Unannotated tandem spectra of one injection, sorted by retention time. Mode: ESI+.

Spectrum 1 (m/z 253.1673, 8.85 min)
81.0694:10 105.0699:100 106.0740:8 119.0849:11 133.1016:10 147.1154:16 157.1022:14 175.1116:14 189.1613:9 217.1566:14

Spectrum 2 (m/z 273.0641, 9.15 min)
91.0543:15 103.0527:7 149.0228:45 153.0189:73 154.0203:7 199.0746:100 200.0776:19 227.0710:16 255.0604:7 271.0542:10

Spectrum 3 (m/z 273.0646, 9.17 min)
91.0544:10 103.0544:6 149.0235:47 153.0184:72 181.0671:5 199.0753:100 200.0779:14 227.0707:21 255.0647:8 271.0626:6

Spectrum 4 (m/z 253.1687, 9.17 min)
81.0706:31 93.0688:22 105.0708:50 107.0833:42 109.1007:40 119.0867:49 133.0652:43 133.1013:31 175.1107:100 189.1657:25

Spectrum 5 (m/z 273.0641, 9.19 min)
91.0545:9 103.0544:5 149.0231:46 153.0187:52 153.0670:5 199.0755:100 200.0790:13 227.0708:17 255.0676:6 271.0573:5

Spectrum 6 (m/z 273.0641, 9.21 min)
91.0537:7 103.0557:4 149.0229:42 153.0184:52 181.0642:4 199.0751:100 200.0782:12 227.0701:15 255.0639:6 271.0590:4

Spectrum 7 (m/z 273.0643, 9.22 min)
91.0544:7 103.0540:5 121.0285:3 149.0231:45 153.0179:54 154.0215:4 199.0752:100 200.0790:12 227.0693:17 255.0645:7

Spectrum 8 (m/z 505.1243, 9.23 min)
127.0397:4 131.0477:5 153.0166:13 257.0806:100 258.0877:15 366.1280:5 377.7803:6

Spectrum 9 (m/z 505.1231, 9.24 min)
85.0303:5 137.0804:5 153.0195:13 257.0814:100 258.0794:17

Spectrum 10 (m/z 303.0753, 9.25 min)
145.0266:15 153.0201:27 177.0539:15 179.0337:17 183.0292:66 197.0590:19 225.0553:100 226.0605:20 229.0890:33 242.0578:29

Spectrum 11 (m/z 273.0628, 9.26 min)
91.0542:8 103.0540:5 149.0230:46 153.0186:56 153.0676:4 154.0225:4 199.0757:100 200.0780:15 227.0699:17 255.0656:7

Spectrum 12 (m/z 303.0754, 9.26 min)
153.0172:16 179.0348:14 183.0299:54 197.0588:12 225.0544:100 226.0573:26 229.0856:61 230.0867:11 242.0582:26 257.0805:12

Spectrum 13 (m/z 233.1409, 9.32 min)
67.0554:32 69.0682:15 91.0539:14 105.0690:11 107.0850:19 109.1018:100 110.1025:12 119.0843:13 142.0760:12 149.0593:10

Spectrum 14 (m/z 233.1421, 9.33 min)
67.0549:20 69.0684:16 81.0688:9 105.0701:11 109.1029:100 119.0888:10 131.0834:8 133.0996:16 137.0559:7 137.0919:7

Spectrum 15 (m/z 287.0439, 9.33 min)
121.0285:100 157.0592:99 165.0171:78 258.1056:90 269.0348:68

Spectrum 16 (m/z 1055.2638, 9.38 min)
163.0508:4 291.0874:32 292.0963:6 309.0977:100 310.1064:13 423.0912:4

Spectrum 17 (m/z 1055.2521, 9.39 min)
163.0398:9 291.0845:31 292.0956:5 309.0965:100 310.1031:30 311.0986:4 423.1140:7

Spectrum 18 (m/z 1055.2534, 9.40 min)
291.0850:37 292.0718:6 292.1253:7 309.0972:100 310.1009:12 423.1216:6 424.1547:5 747.1718:4

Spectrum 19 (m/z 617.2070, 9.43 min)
169.1258:13 287.0548:100 288.0549:13 617.2024:5

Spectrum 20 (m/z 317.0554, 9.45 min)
235.1549:4 302.0407:100 303.0450:22 304.0575:5

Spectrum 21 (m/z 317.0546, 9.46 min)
216.0375:2 274.0419:3 301.0289:3 301.1033:2 302.0419:100 303.0421:11

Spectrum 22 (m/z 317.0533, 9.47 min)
271.0493:2 274.0494:3 301.0349:2 302.0427:100 303.0421:15 304.0432:3

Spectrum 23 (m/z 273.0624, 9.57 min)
68.9988:7 91.0531:6 103.0537:11 123.0034:7 131.0503:27 149.0244:12 153.0159:8 169.0135:100 170.0178:16 199.0749:12

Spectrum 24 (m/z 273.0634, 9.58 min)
68.9978:7 91.0566:8 103.0547:6 131.0492:25 149.0234:8 153.0157:11 166.9935:8 169.0129:100 170.0158:14 199.0773:7

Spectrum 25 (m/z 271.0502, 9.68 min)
81.0683:42 103.0566:39 105.0387:35 119.0834:36 123.0096:100 131.0545:41 153.0207:40 169.0165:33 199.0678:39 253.0503:82

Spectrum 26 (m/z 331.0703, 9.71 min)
107.0472:25 149.0230:59 150.0294:9 153.0176:99 215.0699:53 216.0689:13 243.0633:100 244.0710:11 271.0546:39 316.0648:15

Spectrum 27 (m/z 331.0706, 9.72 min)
107.0530:8 149.0231:45 153.0173:100 154.0233:9 195.0252:13 215.0717:57 216.0742:12 243.0650:72 271.0579:32 289.0642:10

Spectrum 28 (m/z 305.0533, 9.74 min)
197.0592:23 213.0546:52 215.0698:34 225.0558:32 241.0489:100 242.0525:15 243.0685:23 259.0553:27 269.0416:14 287.0511:20

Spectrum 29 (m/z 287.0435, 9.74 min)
68.9965:7 103.0510:5 105.0343:5 123.0060:4 139.0029:12 223.0411:7 225.0487:4 241.0508:100 242.0542:15 269.0411:18

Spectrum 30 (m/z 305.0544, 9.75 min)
105.0320:14 197.0613:20 213.0558:40 215.0716:43 225.0526:33 241.0493:100 242.0489:17 243.0687:16 259.0644:29 269.0482:20

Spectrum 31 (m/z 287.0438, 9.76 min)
68.9974:8 105.0338:5 123.0077:4 139.0033:15 166.9993:3 223.0406:9 225.0515:6 241.0498:100 242.0503:24 269.0438:13

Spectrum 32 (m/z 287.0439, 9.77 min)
68.9972:5 103.0550:6 139.0032:22 197.0617:4 213.0500:7 223.0396:11 225.0551:8 241.0490:100 242.0513:14 269.0433:13

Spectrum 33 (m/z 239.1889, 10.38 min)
81.0697:45 93.0686:25 95.0847:100 105.0687:53 107.0848:47 109.1000:45 119.0859:50 121.1013:36 133.1001:23 147.1151:30

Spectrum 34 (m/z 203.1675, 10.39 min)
67.0526:39 81.0704:48 91.0538:43 93.0691:56 95.0853:80 105.0697:100 109.1017:45 119.0848:87 133.1013:43 147.1170:58

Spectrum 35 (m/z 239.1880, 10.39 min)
81.0695:43 93.0692:27 95.0852:100 105.0687:61 107.0860:74 109.1009:53 119.0846:47 121.1008:28 133.1008:24 147.1176:37

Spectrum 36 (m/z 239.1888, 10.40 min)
81.0690:59 93.0692:40 95.0849:100 105.0704:47 107.0851:52 109.1008:55 119.0851:36 121.1035:34 133.1033:25 147.1160:44

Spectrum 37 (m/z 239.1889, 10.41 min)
81.0695:56 93.0698:39 95.0855:100 105.0701:56 107.0850:67 109.1014:48 119.0854:52 121.1022:33 133.1011:24 147.1178:45

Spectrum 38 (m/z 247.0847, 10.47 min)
85.0275:53 91.0536:74 103.0530:24 119.0465:12 131.0862:36 141.0672:16 144.0577:11 159.0803:100 160.0821:16 187.0747:35

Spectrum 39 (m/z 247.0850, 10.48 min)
85.0284:39 91.0546:62 103.0550:51 107.0494:9 131.0862:43 141.0701:16 144.0562:10 145.0635:9 159.0803:100 187.0754:40

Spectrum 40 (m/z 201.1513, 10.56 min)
81.0685:38 91.0547:33 93.0710:28 95.0876:27 105.0689:100 109.1015:30 117.0675:29 119.0875:29 131.0852:30 147.1160:36

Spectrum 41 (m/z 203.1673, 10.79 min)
79.0536:26 81.0695:62 91.0537:52 93.0694:26 95.0864:35 105.0701:100 109.1016:31 119.0859:64 133.1022:44 147.1169:35

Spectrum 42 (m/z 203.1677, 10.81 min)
79.0537:39 81.0700:68 91.0535:53 95.0857:58 105.0695:100 107.0845:40 109.1004:39 119.0855:56 133.1007:40 147.1163:53

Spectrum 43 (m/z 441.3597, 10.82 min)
81.0699:28 95.0855:19 107.0845:17 109.1013:16 133.1013:16 147.1179:26 163.1480:15 203.1790:100 204.1827:14 221.1896:57

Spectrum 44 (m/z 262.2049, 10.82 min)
81.0700:76 95.0858:77 105.0708:88 107.0859:100 109.1016:68 121.1010:37 133.1033:53 147.1171:88 163.1462:63 203.1777:97

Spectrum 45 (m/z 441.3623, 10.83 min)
81.0693:27 95.0849:15 105.0698:16 107.0852:13 109.1006:20 147.1168:28 163.1476:17 203.1794:100 204.1808:18 221.1894:53

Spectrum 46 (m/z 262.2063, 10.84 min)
81.0692:75 95.0849:60 105.0703:59 107.0853:68 109.1015:75 119.0872:35 133.1001:43 147.1173:74 163.1480:78 203.1802:100

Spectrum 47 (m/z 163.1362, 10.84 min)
67.0547:32 77.0395:19 79.0545:72 81.0700:17 91.0540:100 93.0690:50 95.0841:25 105.0713:30 107.0869:39 121.1016:13

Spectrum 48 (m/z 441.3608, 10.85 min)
81.0695:29 95.0849:21 105.0694:15 109.1000:20 133.1016:15 147.1165:31 163.1480:14 203.1790:100 204.1847:13 221.1900:53

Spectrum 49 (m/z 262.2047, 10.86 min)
81.0691:77 93.0688:43 95.0853:87 105.0699:69 107.0868:62 109.1006:87 133.1006:67 147.1170:86 163.1485:68 203.1802:100

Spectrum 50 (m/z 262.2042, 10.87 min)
81.0689:65 95.0848:60 105.0701:61 107.0851:72 109.1011:67 121.1008:32 133.1019:65 147.1163:77 163.1475:51 203.1786:100

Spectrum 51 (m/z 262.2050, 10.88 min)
81.0692:78 95.0859:65 105.0709:59 107.0859:82 109.1002:83 121.1006:40 133.1011:44 147.1169:97 163.1475:67 203.1805:100

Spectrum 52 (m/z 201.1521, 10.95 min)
67.0535:36 79.0542:37 81.0677:46 91.0542:45 95.0854:47 105.0701:100 107.0861:41 109.0995:39 119.0848:49 133.0997:39

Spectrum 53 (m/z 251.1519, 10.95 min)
67.0541:14 69.0685:21 71.0485:9 81.0691:11 105.0708:8 107.0820:7 109.1010:100 110.1068:10 125.0586:8 163.1147:18

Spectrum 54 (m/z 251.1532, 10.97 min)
67.0546:22 69.0695:17 71.0489:16 81.0727:11 107.0864:7 109.1011:100 110.1043:9 125.0582:10 149.0608:4 163.1135:5

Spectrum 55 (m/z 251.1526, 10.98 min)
67.0539:20 69.0697:18 71.0492:11 81.0695:15 105.0725:5 107.0842:7 109.1013:100 110.1030:10 125.0614:11 163.1088:7

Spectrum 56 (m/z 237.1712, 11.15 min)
81.0704:67 91.0543:36 93.0696:100 95.0866:50 105.0699:81 109.1004:31 119.0855:78 121.1005:68 159.1176:36 161.1313:61

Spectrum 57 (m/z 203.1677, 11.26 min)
79.0536:28 81.0694:23 91.0540:30 93.0707:22 95.0863:30 105.0691:100 107.0849:26 119.0861:75 133.1017:35 147.1167:44

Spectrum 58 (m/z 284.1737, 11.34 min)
99.0411:9 109.1008:50 137.1001:6 161.1315:13 187.1458:11 205.1615:7 207.1365:100 208.1394:19 223.1858:6 233.1522:6

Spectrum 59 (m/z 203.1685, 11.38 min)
67.0542:24 81.0687:52 91.0535:31 93.0685:34 95.0859:26 105.0689:88 107.0849:28 109.1001:39 119.0851:100 147.1159:33

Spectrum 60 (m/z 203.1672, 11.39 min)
79.0526:30 81.0697:42 91.0564:26 93.0704:36 95.0864:43 105.0703:100 109.1009:42 119.0853:97 133.1018:26 147.1198:33

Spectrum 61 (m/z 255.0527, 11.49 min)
105.0687:78 107.0935:48 109.1020:78 117.0707:58 121.1010:48 145.1029:100 147.1191:48 153.0188:72 159.1134:81 191.1396:42

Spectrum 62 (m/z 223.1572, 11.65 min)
69.0689:49 79.0540:27 81.0689:100 93.0697:36 95.0859:98 105.0687:40 107.0873:47 121.1009:57 137.1294:27 147.1167:29

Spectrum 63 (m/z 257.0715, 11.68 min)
79.0523:3 103.0535:12 131.0482:23 132.0549:4 153.0184:76 154.0197:4 255.0642:100

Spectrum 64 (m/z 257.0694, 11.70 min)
91.0546:3 103.0539:19 107.0503:2 131.0488:49 132.0526:4 151.0392:2 153.0183:100 154.0204:7 173.0574:2 255.0643:33

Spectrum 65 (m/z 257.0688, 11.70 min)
91.0539:3 103.0543:15 107.0498:3 131.0493:45 132.0540:4 151.0382:3 153.0187:100 154.0218:7 173.0584:3 255.0656:17

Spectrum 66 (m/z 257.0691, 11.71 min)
91.0538:2 103.0541:14 107.0484:3 131.0488:44 132.0524:4 151.0378:3 153.0179:100 154.0211:7 173.0592:2 255.0637:10

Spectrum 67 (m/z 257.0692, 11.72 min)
91.0541:2 103.0540:15 107.0488:3 131.0487:45 132.0515:4 151.0393:3 153.0181:100 154.0214:6 173.0589:3 255.0653:9

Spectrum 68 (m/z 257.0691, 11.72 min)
91.0542:3 103.0538:15 107.0493:3 131.0487:46 132.0511:4 151.0377:3 153.0181:100 154.0213:7 173.0585:2 255.0647:6

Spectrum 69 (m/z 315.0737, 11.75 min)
103.0545:12 149.0235:13 153.0178:100 199.0750:48 200.0825:10 227.0695:53 228.0706:16 255.0675:27 256.0624:9 273.0694:8

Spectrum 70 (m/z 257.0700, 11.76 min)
79.0536:2 91.0541:2 103.0541:16 107.0490:3 131.0489:46 132.0520:4 151.0388:3 153.0182:100 154.0216:7 173.0607:2

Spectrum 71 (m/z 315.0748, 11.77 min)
91.0535:8 103.0521:11 149.0209:21 153.0193:100 199.0751:35 227.0691:50 228.0740:8 255.0617:34 256.0719:9 273.0741:8

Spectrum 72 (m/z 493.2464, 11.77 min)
159.1140:13 161.1291:23 165.0163:14 191.1792:13 201.1608:13 219.1730:26 237.1841:24 257.0776:21 269.0813:100 270.0808:24

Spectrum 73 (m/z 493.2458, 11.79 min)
105.0691:7 161.1315:15 165.0232:10 191.1802:20 201.1637:12 219.1737:18 237.1814:31 257.0815:13 269.0805:100 270.0834:16

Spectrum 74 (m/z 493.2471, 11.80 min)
161.1317:16 165.0180:17 191.1815:19 201.1668:10 219.1750:29 237.1846:25 257.0789:23 269.0809:100 270.0808:17 457.2314:10

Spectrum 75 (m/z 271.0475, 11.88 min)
91.0646:57 93.0768:48 105.0321:66 153.0186:100 165.0096:60 168.0127:55 242.0521:80

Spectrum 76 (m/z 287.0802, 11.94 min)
168.0058:4 183.0277:4 270.0513:100 271.0545:38 272.0568:5 285.0751:24

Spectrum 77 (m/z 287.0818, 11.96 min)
168.0056:7 183.0274:12 270.0517:100 271.0560:34 272.0597:7 285.0754:26 287.0829:4

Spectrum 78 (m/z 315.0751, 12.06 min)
91.0544:12 149.0234:42 150.0259:7 153.0182:69 199.0742:100 200.0782:14 227.0704:91 228.0764:13 255.0644:39 273.0725:19

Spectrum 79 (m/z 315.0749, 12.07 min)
149.0238:38 153.0179:63 154.0220:6 199.0760:74 200.0784:17 227.0705:100 228.0762:15 255.0660:34 256.0685:7 273.0787:10

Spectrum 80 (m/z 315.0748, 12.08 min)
149.0229:38 153.0181:72 154.0213:5 199.0749:87 200.0774:12 227.0700:100 228.0726:15 255.0639:39 256.0713:7 273.0765:13

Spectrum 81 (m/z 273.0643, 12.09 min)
91.0557:9 129.0661:5 149.0237:41 150.0231:6 153.0178:54 199.0751:100 200.0777:13 227.0701:16 256.0846:5 271.0551:8

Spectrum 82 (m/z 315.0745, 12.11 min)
149.0233:33 153.0180:68 154.0222:4 199.0751:81 200.0776:11 227.0701:100 228.0736:13 255.0650:39 256.0683:6 273.0754:12

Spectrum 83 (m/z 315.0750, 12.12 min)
149.0232:32 153.0180:65 154.0215:5 199.0750:78 200.0781:11 227.0696:100 228.0730:13 255.0646:37 256.0686:5 273.0746:12

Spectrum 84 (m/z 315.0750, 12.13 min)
149.0231:34 153.0179:67 154.0213:5 199.0750:81 200.0781:10 227.0697:100 228.0732:14 255.0651:38 256.0671:5 273.0755:11

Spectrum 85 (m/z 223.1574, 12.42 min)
69.0702:45 81.0704:100 93.0710:51 95.0840:70 105.0695:36 107.0846:78 109.1011:34 119.0835:36 121.1010:53 147.1176:41

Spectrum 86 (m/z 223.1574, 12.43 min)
69.0698:63 79.0536:31 81.0695:100 93.0696:79 95.0852:90 105.0702:34 107.0856:54 109.1001:35 121.1001:54 137.1324:29

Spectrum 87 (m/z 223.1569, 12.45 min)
69.0696:54 81.0692:100 93.0699:54 95.0855:75 105.0697:26 107.0862:55 109.1016:24 121.0999:47 137.1337:29 147.1176:33

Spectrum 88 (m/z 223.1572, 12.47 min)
69.0698:62 81.0687:100 93.0696:42 95.0852:86 105.0709:44 107.0849:58 109.1006:35 121.1014:41 137.1320:36 147.1170:29

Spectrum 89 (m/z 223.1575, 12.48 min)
69.0693:55 81.0688:100 93.0698:29 95.0853:82 105.0694:32 107.0859:52 109.0992:26 121.1016:38 137.1306:28 147.1167:27

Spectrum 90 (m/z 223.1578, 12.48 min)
69.0693:63 79.0530:30 81.0696:100 93.0694:48 95.0852:89 107.0853:54 109.0997:41 121.1006:61 137.1326:31 147.1157:34

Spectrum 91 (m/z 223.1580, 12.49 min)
69.0692:63 81.0698:100 93.0694:43 95.0849:69 105.0696:27 107.0848:52 109.0999:28 121.1002:45 137.1332:24 147.1168:29

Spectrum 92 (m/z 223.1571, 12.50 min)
69.0698:52 81.0690:100 93.0705:42 95.0850:71 105.0703:29 107.0844:61 109.0992:34 121.0997:46 137.1314:24 147.1160:35

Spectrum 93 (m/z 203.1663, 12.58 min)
81.0693:22 91.0550:23 93.0708:23 105.0701:100 107.0836:18 117.0684:10 119.0862:69 120.0881:11 133.1008:16 147.1165:19

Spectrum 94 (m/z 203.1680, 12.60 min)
81.0700:17 91.0533:34 93.0690:17 95.0855:21 105.0698:100 109.1028:16 119.0866:77 133.1022:16 145.1001:16 147.1160:28

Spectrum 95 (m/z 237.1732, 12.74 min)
71.0479:100 81.0695:48 89.0589:57 93.0724:64 105.0697:42 107.0863:41 109.1014:71 119.0844:35 127.1112:34 147.1156:63

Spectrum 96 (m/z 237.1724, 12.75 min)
67.0535:37 71.0493:100 81.0687:51 89.0598:54 93.0684:55 107.0841:34 109.1004:41 127.1124:37 147.1166:54 149.1332:35

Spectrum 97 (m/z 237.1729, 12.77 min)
71.0492:100 81.0696:72 89.0605:68 93.0697:78 105.0707:53 107.0849:59 109.1014:72 127.1127:44 147.1172:82 149.1327:42

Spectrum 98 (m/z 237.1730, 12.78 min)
71.0478:100 81.0688:57 89.0592:59 93.0676:57 105.0706:33 107.0847:47 109.1018:48 127.1123:38 147.1189:62 149.1308:54

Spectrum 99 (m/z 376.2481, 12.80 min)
125.0671:19 209.1260:50 210.1275:18 292.2078:68 293.1875:100 294.1826:29 302.1902:94 303.1857:28 303.2242:29 358.2503:41

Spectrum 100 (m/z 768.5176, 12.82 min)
62.9997:5 376.2575:100 377.2643:25 377.3050:21 393.2852:75 394.2838:20 578.3612:5

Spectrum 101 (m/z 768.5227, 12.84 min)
239.1535:3 376.2576:100 377.2655:21 378.2666:4 393.2830:55 393.4125:3 394.2857:24 394.3654:7

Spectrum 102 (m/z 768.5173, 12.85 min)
376.2602:100 377.2619:26 378.2750:5 393.2856:69 394.2890:23 395.2766:2 671.4570:3

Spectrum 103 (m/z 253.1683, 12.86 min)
81.0675:20 93.0699:50 95.0876:14 105.0698:14 107.0851:35 121.1008:17 133.1042:20 147.1165:41 149.1317:100 189.1648:34

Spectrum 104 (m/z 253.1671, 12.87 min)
93.0705:46 95.0848:21 105.0701:33 107.0856:43 119.0866:19 121.0992:27 133.1037:21 147.1159:38 149.1343:100 189.1634:48

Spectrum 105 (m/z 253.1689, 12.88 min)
93.0690:30 95.0849:20 105.0708:19 107.0844:39 119.0842:16 121.1019:20 133.1011:21 147.1196:21 149.1330:100 189.1635:35

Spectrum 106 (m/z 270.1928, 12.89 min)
93.0690:16 109.1023:11 121.1027:12 133.1031:16 147.1169:28 149.1321:100 150.1317:12 189.1630:61 207.1733:18 235.1686:19

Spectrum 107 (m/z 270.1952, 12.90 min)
93.0702:21 107.0861:16 133.1019:23 147.1149:41 149.1331:100 150.1356:17 159.1154:14 189.1617:95 207.1997:14 235.1646:20

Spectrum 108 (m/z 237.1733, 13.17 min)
67.0532:40 69.0683:37 81.0683:28 93.0694:33 95.0866:28 105.0701:32 107.0827:31 109.1011:100 159.1161:30 201.1627:22

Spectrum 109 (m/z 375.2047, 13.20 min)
83.0487:65 95.0491:100 95.0837:14 113.0957:13 173.1306:19 177.1267:13 191.1429:51 201.1276:37 315.1922:22 316.2044:17

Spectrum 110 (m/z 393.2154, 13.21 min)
95.0507:19 133.0990:15 175.1501:15 191.1429:31 192.1460:16 201.1242:28 219.1369:30 297.1738:36 376.2586:100 377.2604:27

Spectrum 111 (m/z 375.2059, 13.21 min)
67.0528:14 83.0504:40 95.0484:100 95.0844:11 113.0942:13 191.1417:21 201.1292:50 292.2057:13 302.1873:12 315.1956:16

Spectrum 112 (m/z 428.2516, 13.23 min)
95.0491:69 113.0970:63 191.1430:49 201.1265:88 219.1377:60 237.1453:47 255.1580:33 297.1715:100 315.1952:44 375.2186:46

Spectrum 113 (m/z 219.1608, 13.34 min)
79.0543:12 81.0692:12 93.0707:13 95.0848:15 105.0702:100 106.0733:11 107.0473:14 107.0828:16 119.0840:15 133.1063:13

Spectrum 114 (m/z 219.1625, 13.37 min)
79.0539:7 81.0685:9 95.0854:10 105.0696:100 106.0740:14 107.0493:10 107.0853:9 119.0847:15 121.0965:7 135.1155:7

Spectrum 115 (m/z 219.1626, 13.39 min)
81.0698:8 91.0535:11 95.0851:10 105.0697:100 106.0740:10 107.0491:11 107.0854:9 109.1002:11 119.0857:16 145.1014:10

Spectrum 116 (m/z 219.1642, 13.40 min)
79.0528:10 81.0703:10 91.0545:14 93.0718:10 105.0695:100 107.0484:12 107.0873:14 121.0651:10 135.0807:10 145.1032:10

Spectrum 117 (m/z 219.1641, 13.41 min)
79.0547:14 81.0707:11 95.0852:14 105.0691:100 107.0833:12 109.1011:12 119.0865:23 121.1037:10 133.1003:14 145.1015:16

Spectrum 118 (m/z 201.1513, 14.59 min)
91.0558:8 105.0697:33 117.0691:13 119.0821:11 130.0775:29 131.0866:16 143.0866:12 145.1006:100 146.1035:16 159.1167:27

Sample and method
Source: Eremophila flaccida
Instrument: micrOTOF-Q II
Sample: material: leaf extract; setting: eremean; phylogenetic clade: h11
Dataset: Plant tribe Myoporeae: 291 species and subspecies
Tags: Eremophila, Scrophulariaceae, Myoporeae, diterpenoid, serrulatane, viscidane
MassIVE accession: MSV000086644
